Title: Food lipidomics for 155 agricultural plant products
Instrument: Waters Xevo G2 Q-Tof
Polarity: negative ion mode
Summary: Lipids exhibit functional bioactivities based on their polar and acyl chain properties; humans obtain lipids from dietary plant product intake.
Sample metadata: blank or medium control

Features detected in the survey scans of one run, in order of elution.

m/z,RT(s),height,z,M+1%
137.005,257,3.2e2,-,-
261.896,257,2.6e2,-,-
134.862,257,1.7e2,-,-
320.718,258,4.8e2,-,-
187.859,258,4.2e2,-,-
189.859,258,2.7e2,-,-
121.028,258,2.0e2,-,-
336.859,258,2.6e2,-,-
216.911,258,2.2e2,-,-
123.053,258,2.1e2,-,-
143.864,258,1.6e2,-,-
693.450,258,2.6e2,-,-
167.877,259,1.2e2,-,-
110.034,259,1.5e2,-,-
148.051,260,2.2e2,-,-
180.916,260,1.3e2,-,-
130.040,260,1.5e2,-,-
263.891,261,2.8e2,-,-
697.485,261,2.5e2,-,-
286.757,261,1.6e2,-,-
201.805,261,1.4e2,-,-
144.881,261,4.7e2,-,-
106.039,261,2.7e2,-,-
669.443,262,4.7e2,-,-
134.033,262,2.5e2,-,-
137.006,262,3.9e2,-,-
123.054,262,2.3e2,-,-
261.891,262,3.9e2,-,-
188.856,262,1.7e2,-,-
201.802,262,1.3e2,-,-
671.469,263,5.0e2,-,-
186.860,263,1.7e2,-,-
255.820,264,4.0e2,-,-
142.882,264,3.7e2,-,-
182.833,264,2.2e2,-,-
270.826,264,1.8e2,-,-
694.460,264,1.2e2,-,-
187.859,264,4.4e2,-,-
141.869,264,2.3e2,-,-
146.966,265,2.0e2,-,-
